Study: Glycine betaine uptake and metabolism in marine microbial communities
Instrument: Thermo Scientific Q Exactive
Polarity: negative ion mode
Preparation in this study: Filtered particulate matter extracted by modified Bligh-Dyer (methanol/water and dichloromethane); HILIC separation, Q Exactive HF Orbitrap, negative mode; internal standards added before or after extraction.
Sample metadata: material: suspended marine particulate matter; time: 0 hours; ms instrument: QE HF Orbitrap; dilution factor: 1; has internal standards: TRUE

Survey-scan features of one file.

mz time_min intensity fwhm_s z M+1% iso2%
311.1688 9.54 3.8e4 6 - - -
83.0239 9.56 6.1e5 10 - - -
146.0715 9.56 8.4e4 20 - - -
299.9857 9.56 6.9e4 18 - - -
138.0663 9.56 6.5e4 24 - - -
121.0396 9.56 6.5e4 20 - - -
202.0731 9.56 6.0e4 19 - - -
127.0754 9.56 5.8e4 16 - - -
210.0783 9.56 5.6e4 11 - - -
119.0240 9.56 4.8e4 13 - - -
99.9247 9.56 4.2e4 15 - - -
133.0591 9.56 3.5e4 4 - - -
208.9023 9.56 2.9e4 13 - - -
110.9249 9.57 4.7e5 39 - - -
175.0618 9.57 9.1e4 13 - - -
225.0893 9.57 5.8e4 18 - - -
146.0349 9.57 5.1e4 8 - - -
123.0190 9.57 4.9e4 9 - - -
125.8989 9.57 4.1e4 8 - - -
152.0457 9.57 3.8e4 13 - - -
146.0543 9.57 3.3e4 6 - - -
60.9666 9.59 3.4e5 5 - - -
61.0166 9.59 2.7e5 5 - - -
197.9728 9.59 2.3e5 22 - - -
144.9690 9.59 1.7e5 18 - - -
462.9900 9.59 7.9e4 19 - - -
106.9216 9.59 7.8e4 15 - - -
305.9770 9.59 6.6e4 13 - - -
460.9932 9.59 6.1e4 12 - - -
411.9830 9.59 3.4e4 8 - - -
200.9311 9.59 3.0e4 9 - - -
328.4846 9.60 4.9e4 9 - - -
100.0393 9.60 3.3e4 8 - - -
244.0827 9.62 2.4e5 12 - - -
187.0970 9.62 1.9e5 10 - - -
98.9729 9.62 1.4e5 58 - - -
111.9258 9.62 8.9e4 31 - - -
168.0328 9.62 4.6e4 6 - - -
407.9892 9.62 4.0e4 10 - - -
142.9720 9.63 4.7e5 21 - - -
193.9786 9.63 3.6e5 20 - - -
329.4830 9.63 1.0e5 11 - - -
286.8802 9.63 7.6e4 57 - - -
354.9862 9.63 7.1e4 11 - - -
356.9833 9.63 6.9e4 17 - - -
199.9698 9.63 6.3e4 10 - - -
195.0439 9.63 3.7e4 12 - - -
87.9715 9.65 4.0e5 19 - - -
89.9685 9.65 2.5e5 20 - - -
330.4818 9.65 6.4e4 10 - - -
91.9655 9.65 5.4e4 20 - - -
127.9424 9.65 4.1e4 16 - - -
195.9757 9.66 5.5e5 19 - - -
140.9749 9.66 4.9e5 20 - - -
301.9827 9.66 1.2e5 20 - - -
123.9483 9.66 1.1e5 23 - - -
250.9764 9.66 9.6e4 12 - - -
208.0612 9.66 5.2e4 8 - - -
74.9390 9.68 3.0e5 28 - - -
125.9453 9.68 1.5e5 13 - - -
303.9800 9.68 1.2e5 17 - - -
246.9823 9.68 9.9e4 11 - - -
108.9187 9.68 8.8e4 18 - - -
96.9514 9.68 2.7e4 7 - - -
112.9845 9.70 2.5e5 49 - - -
61.0175 9.70 1.1e5 6 - - -
125.0346 9.70 8.8e4 6 - - -
116.0243 9.70 7.1e4 6 - - -
69.0082 9.70 6.6e4 8 - - -
111.0189 9.70 5.7e4 11 - - -
464.9864 9.70 5.5e4 23 - - -
250.0489 9.70 5.1e4 7 - - -
184.0068 9.71 4.0e5 103 - - -
114.9193 9.71 1.0e5 26 - - -
128.8997 9.73 1.5e5 35 - - -
115.0753 9.73 1.3e5 6 - - -
161.0459 9.73 5.8e4 19 - - -
166.8346 9.73 4.4e4 10 - - -
110.9249 9.74 5.0e5 12 - - -
61.0027 9.74 1.1e5 5 - - -
184.0622 9.74 5.9e4 19 - - -
149.0458 9.74 5.8e4 18 - - -
126.9025 9.76 2.0e5 34 - - -
122.0349 9.76 1.3e5 22 - - -
177.0774 9.76 6.1e4 12 - - -
144.8688 9.79 5.8e5 7 - - -
146.8659 9.79 5.4e5 26 - - -
112.9220 9.79 3.9e5 53 - - -
148.8629 9.79 1.9e5 16 - - -
94.9560 9.79 1.2e5 7 - - -
92.9588 9.80 2.3e5 13 - - -
97.9720 9.80 1.9e5 52 - - -
132.8992 9.80 1.4e5 7 - - -
204.8250 9.80 7.3e4 7 - - -
135.8938 9.82 2.5e5 7 - - -
208.9343 9.82 1.7e5 6 - - -
143.0453 9.82 1.3e5 3 - - -
224.9717 9.82 1.1e5 4 - - -
214.0768 9.82 6.2e4 7 - - -
61.0266 9.84 2.5e5 7 - - -
159.9047 9.84 2.0e5 5 - - -
168.9157 9.84 8.2e4 6 - - -
162.8417 9.85 1.7e5 7 - - -
170.8325 9.85 1.6e5 6 - - -
137.8909 9.85 9.7e4 9 - - -
197.8076 9.85 9.5e4 9 - - -
89.0233 9.85 8.4e4 7 - - -
168.8355 9.85 7.2e4 6 - - -
167.8360 9.87 6.2e5 7 - - -
171.8308 9.87 3.5e5 7 - - -
85.0283 9.87 1.5e5 50 - - -
253.0931 9.88 1.7e5 9 - - -
141.0005 9.90 9.1e4 9 - - -
101.0233 9.91 1.3e5 11 - - -
210.0591 9.91 1.0e5 12 - - -
166.0536 9.93 5.0e5 69 - - -
91.0290 9.94 5.0e5 7 - - -
131.0353 9.94 3.0e5 10 - - -
157.0511 9.94 3.0e5 9 - - -
159.0668 9.94 2.4e5 8 - - -
133.0510 9.94 2.2e5 15 - - -
68.0130 9.94 2.2e5 17 - - -
171.1383 9.94 1.7e5 36 - - -
111.0553 9.94 1.6e5 8 - - -
186.0780 9.94 1.5e5 14 - - -
129.0547 9.94 9.9e4 18 - - -
134.0350 9.96 2.8e5 15 - - -
163.0617 9.96 2.7e5 11 - - -
65.0134 9.96 2.6e5 16 - - -
148.0508 9.96 2.5e5 16 - - -
138.0663 9.96 1.8e5 12 - - -
100.0393 9.96 1.6e5 15 - - -
122.0349 9.96 1.4e5 11 - - -
95.0240 9.96 1.4e5 8 - - -
95.9790 9.96 1.4e5 14 - - -
147.0667 9.96 1.4e5 13 - - -
107.0240 9.96 1.4e5 15 - - -
129.0911 9.96 1.4e5 17 - - -
92.0495 9.96 1.3e5 23 - - -
173.0822 9.96 1.1e5 8 - - -
96.0556 9.96 1.1e5 8 - - -
117.9277 9.96 9.0e4 7 - - -
61.0166 9.97 4.5e5 18 - - -
60.8695 9.99 6.5e5 13 - - -
72.0079 9.99 1.4e5 19 - - -
114.0185 10.00 1.7e5 35 - - -
124.0506 10.00 1.7e5 47 - - -
107.0433 10.02 2.2e5 34 - - -
61.0368 10.02 1.5e5 18 - - -
97.0396 10.02 1.4e5 10 - - -
101.0345 10.02 8.7e4 8 - - -
102.0549 10.03 2.2e5 9 - - -
134.9811 10.03 1.1e5 5 - - -
60.8696 10.05 6.7e5 5 - - -
135.0289 10.05 6.5e5 14 - - -
116.9333 10.05 1.6e5 27 - - -
133.9841 10.05 1.5e5 7 - - -
293.1763 10.05 1.1e5 14 - - -
238.9486 10.08 2.1e5 19 - - -
180.9574 10.10 3.1e5 24 - - -
129.0183 10.11 3.1e5 13 - - -
346.8723 10.11 2.5e5 8 - - -
257.9393 10.11 1.3e5 19 - - -
61.0269 10.13 3.0e5 32 - - -
205.1594 10.13 2.0e5 108 - - -
91.0290 10.14 5.9e5 7 - - -
71.0127 10.14 3.6e5 22 - - -
246.9300 10.14 2.0e5 19 - - -
87.0076 10.17 2.3e5 115 - - -
61.0050 10.17 1.3e5 4 - - -
60.9798 10.19 3.2e5 13 - - -
157.0511 10.19 2.3e5 19 - - -
60.9667 10.20 6.2e5 5 - - -
280.9056 10.20 1.1e5 18 - - -
87.0440 10.25 3.4e5 74 - - -
91.0290 10.26 5.6e5 4 - - -
133.0510 10.26 2.8e5 10 - - -
186.0781 10.26 2.4e5 12 - - -
61.0040 10.26 2.4e5 10 - - -
147.0668 10.26 2.0e5 4 - - -
111.0553 10.26 1.8e5 4 - - -
110.0348 10.26 1.7e5 4 - - -
175.0618 10.26 1.6e5 23 - - -
132.8669 10.26 1.4e5 15 - - -
189.0773 10.26 1.2e5 7 - - -
293.1763 10.26 1.1e5 25 - - -
65.0134 10.28 3.4e5 7 - - -
92.0242 10.28 3.0e5 7 - - -
122.0348 10.28 2.2e5 10 - - -
74.0235 10.28 1.8e5 51 - - -
177.0775 10.28 1.6e5 13 - - -
162.0666 10.28 1.4e5 9 - - -
97.0396 10.28 9.7e4 6 - - -
80.0106 10.29 2.2e5 45 - - -
72.0079 10.29 1.7e5 8 - - -
234.9687 10.29 1.2e5 8 - - -
103.9978 10.31 1.7e5 13 - - -
123.9010 10.32 3.9e5 68 - - -
348.8700 10.32 1.7e5 57 - - -
164.0345 10.32 1.3e5 22 - - -
61.0017 10.34 6.7e5 6 - - -
129.0034 10.34 1.9e5 13 - - -
141.0006 10.35 1.1e5 9 - - -
237.1244 10.39 1.7e5 91 - - -
217.0482 10.39 1.4e5 10 - - -
227.9653 10.41 2.2e5 15 - - -
125.8989 10.41 2.0e5 25 - - -
173.0817 10.41 1.5e5 19 - - -
129.0911 10.46 1.5e5 31 - - -
210.0591 10.47 1.7e5 17 - - -
127.0502 10.47 1.2e5 11 - - -
138.0187 10.49 2.0e5 113 - - -
114.9352 10.50 2.7e5 45 - - -
101.0233 10.50 1.5e5 38 - - -
92.0494 10.52 1.8e5 56 - - -
162.0665 10.52 1.2e5 7 - - -
121.0397 10.52 8.6e4 6 - - -
134.9809 10.52 8.5e4 10 - - -
117.0182 10.52 7.9e4 7 - - -
339.9045 10.53 2.3e5 51 - - -
72.0079 10.53 1.2e5 5 - - -
190.9744 10.53 9.5e4 9 - - -
199.1700 10.55 1.0e5 5 - - -
222.9145 10.55 9.2e4 11 - - -
238.9485 10.56 1.7e5 10 - - -
346.8720 10.56 1.3e5 14 - - -
253.0931 10.58 5.8e5 11 - - -
246.9301 10.58 1.9e5 11 - - -
215.0739 10.58 1.8e5 39 - - -
60.9793 10.63 4.5e5 11 - - -
157.0512 10.64 4.6e5 9 - - -
186.0781 10.64 4.3e5 9 - - -
150.0664 10.64 3.4e5 8 - - -
133.0510 10.64 3.4e5 15 - - -
147.0667 10.64 2.5e5 23 - - -
240.8709 10.64 1.2e5 14 - - -
88.0028 10.66 1.6e5 69 - - -
61.0358 10.67 3.4e5 60 - - -
134.9597 10.69 2.0e5 22 - - -
80.9156 10.71 1.9e5 107 - - -
147.0291 10.71 1.2e5 12 - - -
164.0346 10.71 1.1e5 10 - - -
208.9343 10.72 3.2e5 12 - - -
78.9177 10.72 1.7e5 26 - - -
87.0188 10.72 1.6e5 50 - - -
235.9534 10.72 1.5e5 8 - - -
114.0185 10.72 1.3e5 17 - - -
297.9729 10.72 1.2e5 10 - - -
130.0273 10.72 9.6e4 13 - - -
95.9790 10.74 6.3e5 22 - - -
96.9763 10.74 3.9e5 23 - - -
79.9561 10.74 1.7e5 11 - - -
118.0400 10.75 3.3e5 7 - - -
174.0767 10.75 1.9e5 10 - - -
155.9461 10.75 1.6e5 9 - - -
187.0615 10.75 1.6e5 18 - - -
194.9054 10.77 6.0e5 17 - - -
131.0353 10.77 5.0e5 15 - - -
92.0242 10.77 4.9e5 11 - - -
136.0506 10.77 4.6e5 5 - - -
148.0507 10.77 4.3e5 7 - - -
171.0669 10.77 4.1e5 13 - - -
159.0667 10.77 4.1e5 5 - - -
121.0509 10.77 3.5e5 16 - - -
122.0349 10.77 3.2e5 4 - - -
175.0616 10.77 2.7e5 15 - - -
99.0188 10.77 2.6e5 6 - - -
173.9568 10.77 2.6e5 13 - - -
174.9539 10.77 2.2e5 12 - - -
111.0553 10.77 2.1e5 36 - - -
162.0666 10.77 2.1e5 16 - - -
161.0450 10.77 2.0e5 24 - - -
232.9245 10.77 1.9e5 10 - - -
128.0342 10.77 1.4e5 10 - - -
61.0269 10.79 3.2e5 31 - - -
100.9845 10.80 3.2e5 139 - - -
227.9618 10.82 2.5e5 85 - - -
84.0079 10.83 2.7e5 38 - - -
80.0105 10.83 1.8e5 11 - - -
85.0283 10.83 1.3e5 13 - - -
60.9787 10.88 2.2e5 13 - - -
283.2645 10.91 4.4e5 101 - - -
102.0549 10.91 1.9e5 24 - - -
63.9995 10.91 1.9e5 8 - - -
74.0235 10.91 1.5e5 11 - - -
61.0269 10.95 3.6e5 12 - - -
116.9333 10.95 1.8e5 7 - - -
214.9334 10.95 1.5e5 17 - - -
61.0040 10.96 3.5e5 14 - - -
60.9667 10.98 6.3e5 7 - - -
101.0233 10.98 1.3e5 29 - - -
133.9842 10.99 1.4e5 7 - - -
188.9539 11.01 1.4e5 8 - - -
129.0912 11.03 1.5e5 34 - - -
147.0668 11.03 1.5e5 8 - - -
134.9809 11.04 1.4e5 11 - - -
95.0239 11.06 1.5e5 14 - - -
91.0209 11.07 2.7e5 87 - - -
65.0133 11.09 2.3e5 13 - - -
117.9276 11.11 1.2e5 16 - - -
80.0106 11.12 1.6e5 34 - - -
280.9056 11.12 1.5e5 60 - - -
122.0348 11.14 2.1e5 17 - - -
249.9703 11.14 1.7e5 177 - - -
198.9555 11.15 1.2e5 14 - - -
61.0269 11.17 3.6e5 8 - - -
60.9744 11.17 1.6e5 18 - - -
156.9423 11.20 2.5e5 43 - - -
88.0392 11.22 2.2e5 20 - - -
210.0592 11.22 2.2e5 37 - - -
112.9846 11.22 1.4e5 23 - - -
91.0581 11.23 4.2e5 14 - - -
147.0290 11.25 8.6e4 6 - - -
115.0754 11.26 4.2e5 105 - - -
173.0826 11.26 1.9e5 7 - - -
88.0028 11.28 1.2e5 21 - - -
189.0773 11.28 1.1e5 7 - - -
227.9630 11.30 2.4e5 34 - - -
154.0614 11.30 7.9e4 10 - - -
312.1303 11.31 2.2e5 12 - - -
87.0188 11.31 1.4e5 15 - - -
61.0168 11.33 6.7e5 10 - - -
215.0739 11.33 2.5e5 35 - - -
198.0782 11.33 1.3e5 5 - - -
155.0585 11.37 6.2e5 19 - - -
60.9788 11.37 3.1e5 9 - - -
214.0803 11.37 2.1e5 34 - - -
114.0186 11.37 2.0e5 41 - - -
76.9902 11.39 3.0e5 126 - - -
101.0233 11.39 2.1e5 9 - - -
61.0051 11.39 2.1e5 12 - - -
222.9147 11.39 1.6e5 26 - - -
188.9540 11.39 1.1e5 14 - - -
147.0291 11.40 1.4e5 6 - - -
147.0667 11.43 3.0e5 14 - - -
206.9521 11.43 1.6e5 11 - - -
92.0243 11.45 6.5e5 15 - - -
131.0354 11.45 6.3e5 7 - - -
134.0350 11.45 6.2e5 10 - - -
123.0554 11.45 5.8e5 4 - - -
105.0447 11.45 5.8e5 7 - - -
171.0669 11.45 5.4e5 7 - - -
120.0557 11.45 5.4e5 7 - - -
130.0400 11.45 5.2e5 7 - - -
122.0349 11.45 4.1e5 8 - - -
186.0780 11.45 4.0e5 9 - - -
86.0236 11.45 3.6e5 33 - - -
107.0240 11.45 3.5e5 10 - - -
189.0775 11.45 3.1e5 12 - - -
162.0665 11.45 2.9e5 8 - - -
65.9972 11.45 2.7e5 10 - - -
173.0824 11.45 2.6e5 7 - - -
144.0558 11.45 2.4e5 21 - - -
121.0397 11.45 2.1e5 7 - - -
111.0188 11.45 2.1e5 8 - - -
72.0079 11.45 1.9e5 28 - - -
174.9738 11.45 1.2e5 8 - - -
96.0555 11.45 1.1e5 7 - - -
134.9809 11.48 1.8e5 18 - - -
227.9590 11.51 2.3e5 17 - - -
117.9276 11.51 1.1e5 7 - - -
238.9487 11.53 2.4e5 58 - - -
246.9299 11.53 2.3e5 38 - - -
78.9176 11.53 1.5e5 15 - - -
60.8696 11.54 6.7e5 11 - - -
132.9834 11.54 4.0e5 68 - - -
188.9538 11.54 1.6e5 25 - - -
214.9334 11.56 1.9e5 9 - - -
280.1043 11.56 1.2e5 7 - - -
118.0400 11.57 5.9e5 4 - - -
112.9845 11.57 1.2e5 10 - - -
145.0609 11.59 2.7e5 12 - - -
87.0188 11.60 1.3e5 13 - - -
318.0962 11.62 5.6e5 11 - - -
60.9566 11.62 3.5e5 18 - - -
88.0028 11.62 1.6e5 38 - - -
162.9593 11.62 9.9e4 8 - - -
82.0399 11.63 6.4e5 5 - - -
163.0617 11.63 6.0e5 5 - - -
136.0506 11.63 5.8e5 4 - - -
157.0512 11.63 5.2e5 8 - - -
122.0349 11.63 5.2e5 6 - - -
159.0669 11.63 4.6e5 7 - - -
175.0618 11.63 4.0e5 8 - - -
177.0776 11.63 2.4e5 24 - - -
161.0455 11.63 2.1e5 14 - - -
138.0663 11.63 2.1e5 11 - - -
237.1244 11.63 1.8e5 6 - - -
80.0106 11.63 1.7e5 53 - - -
149.0459 11.63 1.6e5 8 - - -
125.0346 11.63 1.5e5 16 - - -
129.0911 11.63 1.5e5 25 - - -
331.1150 11.63 1.4e5 5 - - -
197.0216 11.63 1.2e5 4 - - -
100.0393 11.63 1.2e5 7 - - -
97.0396 11.63 1.2e5 8 - - -
171.0058 11.65 3.9e5 11 - - -
95.9790 11.67 1.5e5 40 - - -
272.9244 11.70 1.3e5 22 - - -
180.9575 11.71 3.8e5 62 - - -
